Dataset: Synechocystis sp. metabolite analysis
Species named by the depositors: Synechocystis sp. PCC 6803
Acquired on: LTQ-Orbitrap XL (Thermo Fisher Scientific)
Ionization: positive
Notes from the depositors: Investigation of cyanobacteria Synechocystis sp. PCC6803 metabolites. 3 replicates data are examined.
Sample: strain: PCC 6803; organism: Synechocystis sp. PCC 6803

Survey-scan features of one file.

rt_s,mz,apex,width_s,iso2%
614,810.4410,6.1e4,65,-
614,376.0469,4.3e4,19,-
614,612.1518,4.1e4,42,-
614,609.3006,3.8e4,45,-
614,376.0280,3.6e4,35,-
614,609.2581,3.3e4,139,-
617,844.4572,4.5e4,32,-
617,1123.7195,3.9e4,126,-
620,812.9196,9.7e4,290,-
620,245.0767,6.1e4,12,-
620,1271.6776,5.4e4,49,-
620,506.2422,4.5e4,23,-
623,535.6037,3.5e4,41,-
624,268.0581,1.0e5,16,-
624,268.2041,3.9e4,7,-
626,429.3684,2.4e5,17,-
626,1361.7622,1.1e5,194,-
626,1081.2202,9.4e4,25,-
626,1080.2176,7.4e4,18,-
626,810.3841,6.6e4,23,-
626,336.0789,6.0e4,19,-
626,1266.6414,5.9e4,45,-
626,883.3782,4.7e4,11,-
626,268.6021,3.6e4,11,-
626,202.7293,3.4e4,294,-
628,1361.2611,1.4e5,193,-
628,1368.7930,1.2e5,19,30
628,633.1680,8.5e4,15,-
628,612.2896,7.5e4,68,-
628,666.2099,6.7e4,21,-
628,795.2528,5.8e4,11,-
628,587.3034,4.9e4,54,-
628,198.7865,4.6e4,21,-
628,625.2755,4.5e4,294,-
628,1114.5519,4.3e4,14,-
628,267.6583,4.2e4,15,-
628,829.3875,4.1e4,19,-
628,882.5013,3.8e4,16,-
628,202.6040,3.5e4,294,-
628,518.1626,3.3e4,11,-
628,217.1046,3.3e4,47,-
630,268.1305,1.9e5,11,-
630,268.0727,1.8e5,17,-
630,352.0562,8.7e4,13,-
630,203.1390,7.0e4,19,-
630,1154.5635,5.8e4,15,-
630,267.0876,4.3e4,13,-
630,267.5946,3.8e4,15,-
630,571.2106,3.8e4,15,-
630,1081.5542,3.6e4,37,-
630,269.2309,3.4e4,11,-
631,268.0774,1.6e5,19,-
631,268.1533,1.3e5,14,-
631,268.0489,1.2e5,11,-
631,268.0703,1.1e5,17,-
631,268.0618,1.0e5,16,-
631,268.1686,9.6e4,14,-
631,268.0438,9.1e4,16,-
631,268.1710,8.1e4,13,-
631,874.9463,7.3e4,32,-
631,268.1616,7.0e4,15,-
631,268.0261,6.8e4,14,-
631,1115.5554,6.7e4,13,-
631,268.1806,6.7e4,14,-
631,846.4344,6.5e4,18,-
631,267.9766,6.5e4,11,-
631,957.4758,6.4e4,16,-
631,268.0166,6.2e4,11,-
631,268.2015,6.2e4,15,-
631,430.3717,6.0e4,19,-
631,879.4484,5.9e4,14,-
631,194.1175,5.6e4,49,-
631,268.6140,5.3e4,11,-
631,261.1238,5.2e4,13,-
631,838.9256,5.1e4,28,-
631,497.1658,5.1e4,25,-
631,267.9981,4.7e4,13,-
631,368.0285,4.5e4,16,-
631,984.9683,4.2e4,13,-
631,267.9659,3.6e4,13,-
631,267.8498,3.5e4,13,-
631,818.9136,3.5e4,61,-
631,1868.4479,3.3e4,14,-
633,330.2134,2.0e5,18,-
633,710.2842,1.1e5,21,-
633,528.2414,7.3e4,13,-
633,207.1590,6.7e4,123,-
633,854.5104,6.6e4,15,-
633,564.2123,5.7e4,35,-
633,555.2660,5.3e4,13,-
633,268.0331,5.1e4,14,-
633,268.1757,4.9e4,14,-
633,268.1976,4.7e4,13,-
633,261.1652,4.4e4,11,-
635,268.1436,1.3e5,18,-
635,269.1151,1.3e5,16,-
635,941.9870,7.1e4,11,-
635,235.1865,6.3e4,19,-
635,304.1138,5.9e4,15,-
635,810.8852,5.8e4,52,-
